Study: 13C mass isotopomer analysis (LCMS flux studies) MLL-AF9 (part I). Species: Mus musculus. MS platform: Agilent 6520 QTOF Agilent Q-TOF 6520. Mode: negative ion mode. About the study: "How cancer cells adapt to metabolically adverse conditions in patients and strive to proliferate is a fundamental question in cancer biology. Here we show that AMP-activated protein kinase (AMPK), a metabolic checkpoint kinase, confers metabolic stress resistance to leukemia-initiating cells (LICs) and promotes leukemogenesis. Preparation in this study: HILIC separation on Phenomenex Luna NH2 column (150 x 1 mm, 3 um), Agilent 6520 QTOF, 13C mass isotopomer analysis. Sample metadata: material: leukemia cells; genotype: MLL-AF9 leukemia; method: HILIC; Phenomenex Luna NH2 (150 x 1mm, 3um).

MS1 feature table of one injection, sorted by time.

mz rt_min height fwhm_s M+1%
311.909 20.64 2.2e3 10 -
255.231 20.65 1.6e3 4 -
347.088 20.65 1.3e3 30 -
275.932 20.65 1.2e3 5 -
444.237 20.67 1.6e3 105 -
234.922 20.74 1.7e3 42 -
333.915 20.74 1.5e3 62 -
247.039 20.77 5.9e3 120 -
358.156 20.77 1.4e3 33 -
338.894 20.82 1.3e3 6 -
347.085 20.85 1.3e3 23 -
275.934 20.87 1.7e3 39 -
670.222 20.89 1.4e3 63 -
110.897 20.89 1.4e3 33 -
143.106 20.90 1.3e3 56 -
705.991 20.94 2.1e3 6 -
255.232 20.94 1.9e3 52 -
283.264 20.94 1.5e3 42 -
141.015 20.94 1.4e3 19 -
331.100 20.97 1.8e3 21 -
249.036 21.00 2.5e3 53 -
197.809 21.00 1.8e3 12 -
110.900 21.00 1.6e3 13 -
636.250 21.07 1.4e3 8 -
805.987 21.12 6.2e3 4 15
234.925 21.12 1.5e3 10 -
956.973 21.12 1.3e3 35 -
173.957 21.14 2.3e3 44 -
635.247 21.14 1.4e3 33 -
174.953 21.19 2.4e3 54 -
381.904 21.19 1.4e3 64 -
195.031 21.29 1.3e3 64 -
331.096 21.30 1.5e3 5 -
276.931 21.32 6.0e3 57 -
162.840 21.37 2.2e3 8 -
331.104 21.39 1.3e3 10 -
174.955 21.42 2.2e3 8 -
472.248 21.42 1.4e3 43 -
175.044 21.44 3.2e3 8 -
345.088 21.45 2.4e3 49 -
207.067 21.45 1.7e3 69 -
515.282 21.52 1.5e3 39 -
286.908 21.55 1.7e3 7 -
331.097 21.55 1.6e3 18 -
440.871 21.57 3.3e3 76 -
275.931 21.60 1.6e3 11 -
382.902 21.64 1.4e3 134 -
636.244 21.67 1.6e3 141 -
283.262 21.69 1.3e3 25 -
331.098 21.79 1.2e3 18 -
198.953 21.80 2.4e3 76 -
249.037 21.87 2.0e3 10 -
249.035 21.95 1.8e3 60 -
333.914 21.95 1.5e3 174 -
362.893 21.97 1.6e3 55 -
196.902 21.99 1.8e3 96 -
277.931 21.99 1.7e3 154 -
209.932 21.99 1.3e3 41 -
286.911 22.07 2.2e3 70 -
234.924 22.07 1.9e3 11 -
618.232 22.09 1.3e3 162 -
115.074 22.17 1.3e3 75 -
278.928 22.19 1.4e3 120 -
434.891 22.30 2.1e3 212 40
380.904 22.32 5.3e3 285 -
381.904 22.39 1.8e3 119 -
307.079 22.39 1.4e3 57 -
379.907 22.42 2.6e3 284 -
277.928 22.42 1.7e3 18 -
362.896 22.42 1.3e3 8 -
484.878 22.45 1.6e3 127 -
331.917 22.47 4.7e3 334 -
156.943 22.54 1.4e3 56 -
338.895 22.57 1.7e3 67 -
255.231 22.62 1.8e3 94 -
345.086 22.64 1.6e3 44 -
275.933 22.65 2.1e3 164 -
288.908 22.69 1.4e3 56 -
314.904 22.70 5.6e3 350 -
670.222 22.74 1.4e3 160 -
313.907 22.75 3.7e3 364 -
362.893 22.77 1.5e3 65 -
286.912 22.82 2.2e3 7 27
329.921 22.90 3.6e3 296 -
234.921 22.94 2.3e3 83 -
249.033 22.95 1.3e3 6 -
503.274 22.97 1.5e3 105 -
174.954 22.99 2.8e3 97 -
192.956 23.00 1.5e3 172 -
198.952 23.07 2.9e3 244 -
441.870 23.14 1.8e3 101 -
439.873 23.15 2.5e3 234 -
345.088 23.27 1.3e3 44 -
440.870 23.37 4.6e3 276 -
283.262 23.39 1.5e3 97 21
288.908 23.40 1.3e3 51 -
311.910 23.42 3.5e3 340 -
278.928 23.47 1.3e3 41 -
381.904 23.52 1.4e3 71 -
283.263 23.57 1.4e3 19 -
263.003 23.59 1.4e3 49 -
307.077 23.60 1.2e3 71 -
484.876 23.62 1.3e3 54 -
174.953 23.65 3.0e3 63 -
318.886 23.65 1.8e3 210 22
442.869 23.77 1.3e3 177 -
288.911 23.82 1.2e3 8 -
277.928 23.89 1.6e3 9 -
214.912 23.94 3.0e3 369 -
119.034 24.02 4.1e3 7 -
255.231 24.02 2.1e3 77 22
880.024 24.02 1.6e3 7 -
705.990 24.05 2.2e3 7 -
249.036 24.05 1.6e3 118 -
283.262 24.09 1.9e3 21 -
333.915 24.09 1.3e3 48 -
275.933 24.15 1.7e3 34 -
315.904 24.19 1.4e3 58 -
156.944 24.20 1.5e3 108 -
805.985 24.27 3.4e3 9 15
263.004 24.30 1.6e3 17 -
277.930 24.39 1.4e3 137 -
288.908 24.48 1.6e3 55 -
307.077 24.54 1.2e3 68 -
156.942 24.72 1.5e3 9 -
337.896 24.73 3.1e3 228 -
263.004 24.75 1.4e3 44 -
503.274 24.93 1.3e3 50 -
288.908 25.00 1.7e3 16 -
275.932 25.02 1.8e3 45 -
249.034 25.02 1.6e3 21 -
210.930 25.07 4.8e3 302 -
318.886 25.10 1.7e3 105 -
148.862 25.17 1.5e3 69 -
255.231 25.25 1.5e3 70 -
249.038 25.27 1.3e3 11 -
174.954 25.35 3.3e3 147 -
441.871 25.45 1.4e3 92 -
338.894 25.58 2.3e3 217 -
345.086 25.58 1.3e3 32 -
337.896 25.73 3.5e3 46 -
288.908 25.73 1.4e3 57 -
263.002 25.75 1.7e3 41 -
255.232 25.80 1.3e3 8 -
439.874 25.85 2.0e3 30 -
335.900 25.87 3.3e3 274 -
255.230 25.92 1.5e3 9 -
249.035 26.12 1.7e3 51 -
396.863 26.18 2.4e3 261 -
196.901 26.18 2.3e3 244 -
156.944 26.22 1.9e3 113 -
155.945 26.23 2.3e3 78 -
509.173 26.23 1.4e3 7 -
331.094 26.23 1.4e3 4 -
136.935 26.25 5.6e3 277 -
286.910 26.25 3.7e3 231 -
388.131 26.25 1.3e3 24 -
173.956 26.28 3.6e3 273 -
234.921 26.28 2.7e3 213 -
313.909 26.30 2.3e3 15 -
288.908 26.30 1.9e3 32 -
263.005 26.30 1.3e3 18 -
372.134 26.30 1.3e3 46 -
162.837 26.32 2.7e3 96 -
233.923 26.32 2.7e3 283 -
543.278 26.32 1.6e3 10 -
196.905 26.32 1.5e3 13 -
423.094 26.33 1.5e3 46 -
664.318 26.35 5.4e3 16 48
437.107 26.35 1.3e3 11 -
292.890 26.38 3.1e3 36 -
721.342 26.40 2.0e3 18 -
345.088 26.40 1.8e3 27 -
678.310 26.43 2.2e3 7 -
639.279 26.43 1.3e3 5 -
680.316 26.45 2.7e3 12 -
682.318 26.45 2.1e3 15 58
703.337 26.45 2.0e3 10 -
710.343 26.45 1.9e3 30 -
695.332 26.45 1.7e3 12 -
719.340 26.45 1.5e3 7 -
310.902 26.45 1.3e3 17 -
812.402 26.45 1.3e3 42 -
268.154 26.47 2.8e3 7 -
736.352 26.47 1.7e3 13 -
696.322 26.47 1.5e3 22 -
219.845 26.47 1.4e3 28 -
856.416 26.47 1.4e3 25 -
543.283 26.47 1.3e3 19 -
735.349 26.47 1.2e3 17 -
705.344 26.48 2.9e3 18 60
662.321 26.48 2.5e3 17 -
709.349 26.48 2.3e3 32 -
738.351 26.48 2.0e3 11 -
855.428 26.48 1.9e3 23 -
708.342 26.48 1.8e3 6 -
737.352 26.48 1.7e3 15 -
502.252 26.48 1.6e3 20 -
874.391 26.48 1.6e3 10 -
648.299 26.48 1.5e3 10 -
